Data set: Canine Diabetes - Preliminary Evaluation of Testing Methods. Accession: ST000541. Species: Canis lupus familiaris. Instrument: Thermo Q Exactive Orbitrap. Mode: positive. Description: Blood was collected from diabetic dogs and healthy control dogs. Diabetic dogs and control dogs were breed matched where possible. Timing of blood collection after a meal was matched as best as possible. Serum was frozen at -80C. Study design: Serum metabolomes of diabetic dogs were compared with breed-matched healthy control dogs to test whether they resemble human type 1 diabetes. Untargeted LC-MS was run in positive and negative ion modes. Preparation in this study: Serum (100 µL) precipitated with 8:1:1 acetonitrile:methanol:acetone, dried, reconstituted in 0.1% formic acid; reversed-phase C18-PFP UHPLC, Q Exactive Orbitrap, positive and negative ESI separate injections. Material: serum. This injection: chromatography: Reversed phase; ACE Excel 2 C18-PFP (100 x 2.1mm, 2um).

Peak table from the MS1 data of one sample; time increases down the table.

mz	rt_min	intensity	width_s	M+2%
184.0599	0.92	1.7e5	3	-
213.9904	0.92	1.7e5	1	-
70.0125	0.92	1.0e6	2	-
206.0877	0.92	6.4e5	2	-
143.5262	0.92	6.1e5	2	-
137.5259	0.92	3.8e5	2	-
139.0624	0.92	2.6e5	2	-
279.1907	0.93	4.5e5	3	-
85.0284	0.93	3.6e5	69	-
297.1524	0.93	2.3e5	2	-
299.1591	0.93	1.9e5	2	-
205.0810	0.93	1.8e5	2	-
177.9795	0.93	1.8e5	10	-
163.1094	0.93	1.1e6	2	-
162.3268	0.93	5.4e5	2	-
161.8944	0.93	5.1e5	2	-
106.9918	0.93	1.7e5	14	-
161.9009	0.93	1.6e5	2	-
346.0082	0.94	2.4e5	6	-
146.0808	0.94	5.4e5	3	-
200.9954	0.94	2.4e5	11	-
108.5364	0.94	2.2e5	10	-
121.0494	0.94	1.9e5	2	-
70.0126	0.94	8.4e5	9	-
97.0760	0.94	4.3e5	2	-
141.0907	0.94	2.2e5	16	-
145.0349	0.94	1.6e5	11	-
143.0312	0.95	3.2e5	5	-
223.9880	0.95	1.7e5	10	-
168.0322	0.95	3.9e5	2	-
176.1041	0.95	2.3e5	2	-
126.0220	0.95	1.8e5	2	-
127.0500	0.96	1.2e6	2	-
157.0606	0.96	7.2e5	2	5
184.9851	0.96	5.6e5	310	-
82.0263	0.96	1.9e5	11	-
197.0893	0.96	6.3e5	2	-
112.0756	0.96	6.0e5	3	-
118.5257	0.96	3.9e5	5	-
129.1021	0.96	2.3e5	3	-
132.0654	0.96	5.8e5	3	-
70.0648	0.96	2.7e5	3	-
111.0392	0.96	2.4e5	10	-
214.1291	0.96	1.6e5	2	-
201.0614	0.97	4.0e5	2	-
178.5813	0.97	1.6e5	2	-
205.0015	0.97	3.0e5	5	-
104.0341	0.98	2.4e5	4	-
190.0819	0.98	1.9e5	2	-
282.1177	0.98	1.8e5	2	-
220.9739	0.98	1.7e5	4	-
109.5204	0.99	6.8e5	5	-
131.0814	0.99	1.7e5	2	-
121.0283	0.99	1.7e5	5	-
156.0415	0.99	2.3e5	8	-
233.1239	0.99	1.0e6	3	-
165.1229	1.00	1.9e5	3	-
181.0526	1.00	1.8e5	2	-
354.0110	1.00	1.7e5	3	-
257.1600	1.00	3.9e5	3	-
212.1024	1.00	2.1e5	2	-
261.1053	1.00	1.7e5	2	-
239.1231	1.00	8.6e5	2	-
134.0810	1.00	2.3e5	3	-
113.0709	1.00	2.2e5	2	-
287.1958	1.01	3.0e5	2	-
309.1777	1.01	2.2e5	2	-
90.9766	1.01	1.6e5	10	-
185.0302	1.01	2.6e5	2	-
186.9558	1.02	2.5e5	15	-
176.9714	1.02	2.4e5	11	-
158.9611	1.02	9.0e5	20	-
130.0862	1.02	6.3e5	3	-
130.0498	1.02	4.4e5	6	-
146.5385	1.02	4.3e5	3	-
212.1124	1.02	3.8e5	3	-
217.0678	1.02	3.4e5	3	-
100.0328	1.03	3.6e5	10	-
109.0316	1.03	3.6e5	2	-
225.1228	1.03	1.7e5	2	-
187.0709	1.03	1.6e5	3	-
158.0026	1.04	4.4e5	20	-
125.0709	1.04	7.1e5	3	-
128.0705	1.04	6.4e5	3	-
189.1229	1.04	2.5e5	2	-
120.0763	1.04	1.8e5	4	-
143.0813	1.05	1.2e6	3	-
102.0338	1.05	8.4e5	17	-
146.0445	1.05	6.1e5	3	-
128.0190	1.05	4.1e5	15	-
116.5101	1.05	2.7e5	3	-
128.0340	1.05	2.3e5	3	-
157.0105	1.05	2.0e5	2	-
125.5153	1.05	1.8e5	3	-
200.0971	1.05	2.6e5	2	-
185.0416	1.05	2.4e5	2	-
196.0634	1.05	2.2e5	2	-
180.0861	1.05	1.8e5	5	-
262.1026	1.05	1.7e5	3	-
180.0687	1.06	2.5e5	3	-
130.5256	1.06	1.6e5	3	-
148.0602	1.07	1.1e6	2	-
129.0258	1.07	4.8e5	2	-
122.0190	1.07	4.4e5	20	-
117.5180	1.07	2.8e5	2	-
106.0499	1.07	2.5e5	2	-
123.0259	1.07	1.9e5	2	-
138.5996	1.07	1.7e5	2	-
170.0419	1.07	1.6e5	3	-
295.0950	1.07	4.0e5	2	-
226.1185	1.07	3.6e5	2	-
158.0447	1.07	2.1e5	2	-
175.0710	1.08	1.2e6	2	-
150.0139	1.08	3.8e5	19	-
125.0234	1.08	1.7e5	3	-
226.1098	1.08	3.9e5	1	-
135.9451	1.08	3.1e5	16	-
99.0032	1.08	1.9e5	16	-
126.0661	1.08	7.7e5	2	-
139.5220	1.08	2.6e5	2	-
249.1072	1.08	2.6e5	3	-
110.0086	1.08	1.6e5	15	-
163.0415	1.09	1.7e5	2	-
81.5206	1.09	9.1e5	7	-
197.0528	1.09	3.8e5	3	-
246.0898	1.09	1.9e5	2	-
131.1175	1.09	5.9e5	2	-
160.0424	1.10	2.6e5	3	-
292.1496	1.10	1.9e5	1	-
178.0530	1.10	1.8e5	4	-
162.0501	1.10	4.4e5	3	-
81.5205	1.10	9.4e5	2	-
99.0441	1.10	3.9e5	290	-
218.0103	1.10	3.2e5	3	-
162.0755	1.10	1.7e5	3	-
202.0382	1.11	7.9e5	3	-
115.0753	1.11	3.3e5	63	-
273.1107	1.11	1.7e5	2	-
100.0753	1.11	4.2e5	2	-
390.1894	1.11	3.4e5	2	-
319.1166	1.11	3.1e5	2	-
235.1647	1.11	2.7e5	2	-
73.0778	1.11	2.0e5	2	-
148.0961	1.11	6.0e5	2	-
146.0921	1.11	1.7e5	2	-
101.0598	1.11	1.2e6	2	-
88.0869	1.11	1.7e5	2	-
185.5893	1.11	1.6e5	1	-
166.0837	1.12	2.4e5	2	-
220.0488	1.12	1.7e5	3	-
130.0079	1.12	3.1e5	20	-
168.0764	1.12	2.6e5	2	-
205.0016	1.13	2.5e5	2	-
217.1178	1.13	1.1e6	2	-
109.5206	1.13	5.1e5	2	-
118.5255	1.13	3.0e5	3	-
239.0996	1.13	1.7e5	2	-
182.0782	1.13	1.6e5	2	-
134.9866	1.13	1.5e5	15	-
143.9586	1.14	1.8e5	20	-
121.0276	1.14	1.8e5	2	-
129.1020	1.14	9.3e5	2	-
126.0661	1.14	2.0e5	2	-
90.9766	1.14	1.6e5	3	-
139.9820	1.14	5.7e5	19	-
126.9980	1.14	2.1e5	16	-
148.0179	1.14	1.7e5	4	-
226.1101	1.14	1.6e5	2	-
86.0600	1.15	3.0e5	3	-
116.9662	1.15	2.5e5	16	-
148.0603	1.15	2.4e5	2	-
128.0816	1.16	9.0e5	2	-
260.1234	1.16	2.2e5	2	-
126.0523	1.16	9.5e5	2	-
153.0656	1.16	4.0e5	2	-
242.1128	1.16	2.8e5	2	-
198.0869	1.16	2.3e5	2	-
124.5257	1.17	2.4e5	2	-
176.1026	1.17	2.3e5	2	-
173.0417	1.18	1.2e6	2	-
151.0598	1.18	7.1e5	2	-
133.0495	1.18	4.5e5	2	-
160.0601	1.18	1.7e5	3	-
173.0917	1.18	2.7e5	2	-
168.0863	1.18	1.6e5	2	-
146.0811	1.18	7.5e5	2	-
188.0914	1.18	3.1e5	2	-
142.0862	1.18	2.3e5	2	-
140.0317	1.19	8.2e5	2	-
100.0392	1.19	3.4e5	5	-
177.0241	1.19	2.6e5	4	-
74.0235	1.19	1.0e6	2	-
170.0784	1.19	8.5e5	2	-
255.1080	1.19	7.2e5	2	-
203.1134	1.19	6.6e5	1	-
76.0393	1.19	4.3e5	2	-
219.0170	1.19	3.6e5	3	-
134.0810	1.19	3.3e5	4	-
265.0224	1.19	3.1e5	3	-
159.0135	1.19	2.3e5	3	-
162.0758	1.19	1.9e5	2	-
153.0578	1.19	1.8e5	2	-
115.5301	1.20	7.3e5	3	-
146.9962	1.20	6.2e5	3	-
190.9633	1.20	4.1e5	3	-
131.0274	1.20	3.2e5	3	-
110.9752	1.20	2.6e5	3	-
205.1178	1.20	2.4e5	2	-
174.0757	1.20	2.2e5	2	-
116.5282	1.20	1.6e5	3	-
188.0226	1.20	1.2e6	4	-
233.9815	1.20	1.1e6	3	-
153.0135	1.20	6.9e5	4	-
155.0281	1.20	5.2e5	2	-
119.5193	1.20	3.9e5	3	-
149.0812	1.20	3.3e5	1	-
117.0250	1.20	2.4e5	4	-
181.0083	1.20	2.2e5	4	-
128.5247	1.20	2.1e5	2	-
251.0334	1.20	2.0e5	3	-
176.0914	1.20	1.9e5	1	-
152.0679	1.20	1.6e5	1	-
315.0181	1.20	7.5e5	2	-
128.9857	1.20	5.9e5	3	-
165.0068	1.20	4.9e5	4	-
187.1074	1.20	4.2e5	2	-
99.5122	1.20	3.3e5	3	-
85.5097	1.20	2.9e5	3	-
237.0276	1.20	2.5e5	3	-
201.0066	1.20	2.3e5	3	-
260.1962	1.20	2.0e5	1	-
111.0202	1.20	2.0e5	3	-
185.9841	1.20	1.7e5	3	-
106.5247	1.20	1.6e5	3	-
152.0016	1.21	8.8e5	3	-
139.5309	1.21	8.2e5	3	-
134.1174	1.21	6.8e5	2	-
143.0815	1.21	6.6e5	1	-
110.0123	1.21	6.3e5	3	-
256.0921	1.21	6.3e5	1	-
244.1108	1.21	5.6e5	1	-
98.9842	1.21	3.8e5	24	-
104.0220	1.21	2.9e5	3	-
126.5364	1.21	2.8e5	3	-
179.0126	1.21	2.1e5	5	-
262.1278	1.21	2.0e5	2	-
171.0241	1.21	1.9e5	4	-
91.0389	1.21	1.8e5	2	-
275.0079	1.21	1.8e5	3	-
92.0257	1.21	1.8e5	4	-
194.0400	1.21	1.7e5	4	-
100.5099	1.21	1.6e5	3	-
132.1017	1.21	8.5e5	1	-
112.5257	1.21	5.1e5	3	-
212.1024	1.21	4.0e5	2	-
124.0337	1.21	3.5e5	3	-
225.0344	1.21	2.9e5	3	-
242.1604	1.21	2.3e5	2	-
97.9913	1.21	2.2e5	12	-
131.9740	1.21	1.6e5	60	-
151.0179	1.21	1.5e5	4	-
176.0295	1.21	8.5e5	4	-
113.9636	1.21	7.5e5	91	-
216.0175	1.21	5.6e5	4	-
156.0765	1.21	2.6e5	1	-
180.9895	1.21	1.6e5	82	-
142.9618	1.21	1.5e5	8	-
98.5120	1.22	1.0e6	3	-
242.9972	1.22	2.8e5	3	33
102.0913	1.22	2.9e5	5	-
124.0392	1.23	1.1e6	2	-
192.1049	1.23	2.0e5	2	-
170.9765	1.23	1.8e5	3	-
174.0338	1.23	1.8e5	5	-
157.0969	1.23	9.4e5	2	3
171.0761	1.24	5.2e5	2	-
88.0393	1.24	4.1e5	3	-
155.0812	1.25	5.8e5	2	-
212.1389	1.25	4.8e5	2	-
186.0982	1.25	3.9e5	2	-
159.0762	1.25	3.5e5	2	-
167.0370	1.25	5.2e5	2	-
211.0685	1.26	5.5e5	3	-
172.0601	1.26	3.0e5	2	-
134.5337	1.26	2.5e5	2	-
143.5390	1.26	2.0e5	2	-
130.0498	1.27	3.6e5	4	-
132.0311	1.27	1.7e5	2	-
102.0338	1.27	1.1e6	17	-
148.1329	1.27	4.2e5	3	-
148.0425	1.28	8.8e5	4	-
219.1335	1.28	9.7e5	2	-
162.1122	1.28	6.0e5	5	-
259.0919	1.28	4.1e5	2	-
86.0601	1.28	2.9e5	7	-
127.0339	1.28	3.6e5	2	-
145.0350	1.28	1.9e5	17	-
120.5364	1.29	2.1e5	2	-
186.9560	1.29	1.8e5	57	-
194.0478	1.30	4.5e5	3	-
110.0601	1.30	1.8e5	3	-
138.0524	1.30	4.9e5	3	-
200.9953	1.30	1.6e5	39	-
111.0552	1.31	2.4e5	3	-
148.0601	1.31	2.4e5	3	-
92.5222	1.31	2.4e5	75	-
162.9970	1.31	2.0e5	34	-
82.5371	1.31	1.8e5	13	-
167.0125	1.32	6.3e5	52	-
176.9715	1.32	1.6e5	56	-
148.0183	1.32	1.8e5	74	-
90.9766	1.32	1.8e5	56	-
100.0289	1.32	1.9e5	33	-
247.0918	1.34	7.5e5	3	-
172.5416	1.34	4.0e5	3	-
113.0345	1.34	6.5e5	3	-
151.0346	1.34	1.6e5	19	-
146.0447	1.35	7.3e5	3	-
156.0418	1.35	1.8e5	17	-
140.0680	1.36	1.2e6	16	-
120.0236	1.36	4.1e5	59	-
139.9631	1.36	3.8e5	303	-
129.0657	1.36	1.8e5	4	-
116.5281	1.36	1.7e5	5	-
269.0737	1.36	2.8e5	3	-
132.1129	1.37	3.3e5	3	-
183.9883	1.37	1.7e5	62	-
234.0101	1.38	3.1e5	3	-
172.0401	1.38	1.2e6	2	-
188.0346	1.38	3.0e5	3	-
108.5364	1.38	1.9e5	5	-
170.0244	1.38	4.0e5	3	-
111.0391	1.38	2.6e5	13	-
229.1177	1.39	5.4e5	3	-
212.1024	1.39	3.6e5	2	-
155.0447	1.40	1.8e5	3	-
209.0553	1.40	3.9e5	3	-
183.0418	1.40	2.7e5	3	-
208.0940	1.40	2.4e5	2	-
186.1121	1.41	1.2e6	4	-
162.5283	1.41	2.3e5	3	-
170.5145	1.41	2.2e5	3	-
136.0616	1.41	4.8e5	3	-
176.0551	1.42	3.5e5	3	-
131.0450	1.42	5.1e5	3	-
174.0384	1.43	4.5e5	3	-
202.1070	1.43	1.8e5	7	-
156.0628	1.44	9.4e5	3	-
129.0519	1.45	8.8e5	2	-
107.0702	1.45	1.6e5	3	-
159.0761	1.49	2.4e5	3	-
137.0266	1.49	2.3e5	3	-
131.0338	1.49	3.7e5	3	-
123.5178	1.49	1.7e5	2	-
112.0869	1.52	3.4e5	3	-
108.5363	1.52	2.2e5	5	-
171.0397	1.52	2.2e5	4	-
181.0525	1.52	7.8e5	3	6
358.0549	1.53	4.9e5	4	-
429.6244	1.53	2.8e5	2	-
143.0580	1.53	2.7e5	3	-
320.1078	1.53	2.2e5	4	-
186.0469	1.53	1.9e5	3	-
569.1806	1.53	8.8e5	3	6
293.0761	1.53	4.8e5	3	-
348.0691	1.53	3.6e5	3	-
413.1630	1.53	2.7e5	5	-
302.0973	1.53	1.7e5	3	-
100.0327	1.54	4.1e5	49	-
517.1883	1.55	5.3e5	3	5
124.0630	1.55	2.4e5	3	-
149.0813	1.55	2.2e5	4	-
539.1701	1.55	1.8e5	3	-
217.1291	1.55	1.8e5	3	-
169.0604	1.55	1.8e5	4	-
111.0916	1.61	3.3e5	3	-
135.0257	1.61	2.4e5	4	-
123.5178	1.61	3.1e5	4	-
131.0338	1.62	8.3e5	4	-
126.0205	1.62	1.9e5	4	-
269.1238	1.62	1.8e5	4	-
97.0284	1.64	3.4e5	41	-
227.1384	1.64	2.0e5	3	-
118.0498	1.65	3.5e5	4	-
158.1285	1.65	1.8e5	3	-
155.0812	1.66	4.0e5	3	-
260.0871	1.67	2.2e5	3	-
103.0501	1.68	2.5e5	79	-
125.0319	1.68	1.6e5	3	-
172.0399	1.69	6.9e5	4	5
195.1157	1.69	2.3e5	5	-
120.0654	1.70	1.9e5	4	-
162.0757	1.70	8.3e5	4	-
130.0337	1.70	1.7e5	3	-
144.5411	1.73	5.5e5	3	-
153.5464	1.74	1.2e6	3	3
226.1280	1.74	8.3e5	3	-
145.0492	1.74	5.6e5	4	-
209.1014	1.74	2.2e5	3	-
258.1078	1.74	4.3e5	4	-
